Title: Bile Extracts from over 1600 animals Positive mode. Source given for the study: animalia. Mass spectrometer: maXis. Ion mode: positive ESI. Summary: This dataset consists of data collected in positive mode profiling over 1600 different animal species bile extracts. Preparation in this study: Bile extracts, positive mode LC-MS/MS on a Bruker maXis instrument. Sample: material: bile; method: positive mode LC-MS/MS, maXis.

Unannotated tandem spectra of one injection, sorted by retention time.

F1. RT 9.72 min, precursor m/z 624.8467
158.9634=20
216.9214=37
218.9173=7
226.9530=50
348.2464=7
393.9671=8
413.9755=6
539.9881=14
622.0307=100
623.0316=19

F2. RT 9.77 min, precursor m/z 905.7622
158.9571=11
200.9576=15
216.9095=13
216.9275=14
226.9507=100
362.9302=27
430.9193=36
623.5184=11
624.5064=14
905.7612=28

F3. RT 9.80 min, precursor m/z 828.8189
158.9641=21
200.9467=11
216.9257=41
218.9218=9
226.9501=100
294.9373=15
352.8971=30
362.9241=15
420.8608=13
420.8942=12

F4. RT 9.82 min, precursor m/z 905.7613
158.9596=17
226.9062=8
226.9498=100
270.9807=8
362.9137=35
430.9115=12
494.2901=9
498.8866=8
625.4929=8
905.7498=35

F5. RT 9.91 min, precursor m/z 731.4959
158.9573=3
184.0720=5
200.9525=4
226.9525=11
685.3712=3
685.4221=5
686.4407=58
687.4438=100
688.4430=25
689.4459=4

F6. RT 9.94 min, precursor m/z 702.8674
118.9712=3
134.9970=4
158.9650=25
184.0719=11
216.9226=8
218.9206=4
226.9506=100
227.9486=7
244.9780=4
294.9402=7

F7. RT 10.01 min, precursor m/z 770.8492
134.9921=5
158.9644=11
216.9165=11
218.9218=5
226.9491=100
227.9427=4
294.9398=9
299.1357=4
362.9274=16
430.9039=7

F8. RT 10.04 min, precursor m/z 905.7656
135.0006=10
158.9642=12
200.9508=9
216.9092=14
226.9522=100
294.9305=9
362.9293=35
430.9136=34
494.2791=8
905.7673=20

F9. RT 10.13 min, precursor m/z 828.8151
158.9594=23
216.9214=50
226.9510=100
270.9822=14
294.9353=25
352.8920=28
354.8872=14
362.9195=16
420.8843=25
430.9328=11

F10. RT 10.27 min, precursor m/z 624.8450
135.0016=14
158.9632=50
216.9188=37
218.9200=28
226.9510=95
539.9991=15
557.9991=11
621.9503=20
622.0244=100
623.0259=25

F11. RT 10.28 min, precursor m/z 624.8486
158.9626=38
200.9551=13
216.9216=38
218.9177=16
226.9512=66
290.9248=9
477.9897=10
540.0090=20
622.0294=100
623.0314=26

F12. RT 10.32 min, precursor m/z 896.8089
158.9639=15
216.9241=23
226.9530=100
270.9807=20
298.0292=13
352.8954=29
354.8879=13
362.9344=21
420.8842=14
430.8968=12
